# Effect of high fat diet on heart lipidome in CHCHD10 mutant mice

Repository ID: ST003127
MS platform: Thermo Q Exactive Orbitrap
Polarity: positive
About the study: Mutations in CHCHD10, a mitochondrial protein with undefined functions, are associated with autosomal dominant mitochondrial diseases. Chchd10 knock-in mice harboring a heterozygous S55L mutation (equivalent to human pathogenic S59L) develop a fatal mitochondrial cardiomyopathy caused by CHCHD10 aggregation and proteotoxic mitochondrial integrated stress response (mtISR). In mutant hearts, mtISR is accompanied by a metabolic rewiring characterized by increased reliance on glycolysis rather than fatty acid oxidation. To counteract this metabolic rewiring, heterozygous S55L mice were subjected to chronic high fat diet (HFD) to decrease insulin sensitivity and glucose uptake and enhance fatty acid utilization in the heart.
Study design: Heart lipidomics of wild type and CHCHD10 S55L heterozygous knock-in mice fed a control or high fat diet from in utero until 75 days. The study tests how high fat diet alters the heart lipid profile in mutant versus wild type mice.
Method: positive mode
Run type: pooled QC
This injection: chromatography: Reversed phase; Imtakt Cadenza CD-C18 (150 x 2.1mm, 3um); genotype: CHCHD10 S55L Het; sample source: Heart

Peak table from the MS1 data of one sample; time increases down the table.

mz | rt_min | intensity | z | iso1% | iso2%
347.945 | 0.20 | 8.4e5 | 1 | 15 | 9
305.898 | 0.20 | 8.1e5 | 1 | 8 | 8
342.966 | 0.20 | 6.0e5 | 1 | 12 | 17
404.815 | 0.20 | 3.7e5 | - | - | -
328.914 | 0.21 | 6.9e6 | 1 | 11 | 8
326.919 | 0.21 | 8.9e5 | - | - | -
420.895 | 0.21 | 5.8e5 | - | - | -
360.989 | 0.21 | 5.3e5 | 1 | 12 | -
828.511 | 0.21 | 3.7e5 | 1 | 33 | 51
327.917 | 0.22 | 5.3e5 | - | - | -
287.888 | 0.23 | 1.4e6 | 1 | 7 | -
505.748 | 0.23 | 6.6e5 | 1 | 20 | 39
359.817 | 0.23 | 6.4e5 | 1 | 12 | 19
519.800 | 0.23 | 3.5e5 | 1 | 22 | -
400.844 | 0.23 | 4.7e5 | - | - | -
630.070 | 1.79 | 5.6e5 | 1 | 20 | -
667.082 | 1.80 | 1.4e6 | 1 | 21 | 8
892.288 | 1.81 | 4.5e5 | 1 | 35 | -
786.163 | 1.83 | 2.4e6 | 1 | 37 | -
588.109 | 1.83 | 2.0e6 | 1 | 19 | -
608.088 | 1.83 | 1.4e6 | 1 | 26 | -
276.191 | 1.83 | 1.2e6 | - | - | -
807.434 | 1.83 | 7.5e5 | - | - | -
664.115 | 1.83 | 6.8e5 | - | - | -
602.125 | 1.83 | 3.8e5 | - | - | -
349.054 | 1.86 | 7.3e6 | 1 | 11 | -
487.115 | 1.86 | 3.2e6 | 1 | 19 | 100
399.144 | 1.86 | 3.0e6 | - | - | -
301.152 | 1.86 | 2.9e6 | - | - | -
369.249 | 1.86 | 2.5e6 | 1 | 12 | -
305.046 | 1.86 | 2.2e6 | - | - | -
343.233 | 1.86 | 2.2e6 | 1 | 15 | -
364.064 | 1.86 | 1.0e6 | - | - | -
338.030 | 1.86 | 9.4e5 | - | - | -
560.078 | 1.86 | 7.6e5 | 1 | 14 | -
385.128 | 1.86 | 5.3e5 | - | - | -
484.275 | 1.86 | 5.2e5 | 1 | 19 | -
538.128 | 1.86 | 3.5e5 | 1 | 20 | -
308.090 | 1.88 | 7.2e6 | 1 | 12 | -
369.212 | 1.88 | 1.2e6 | - | - | -
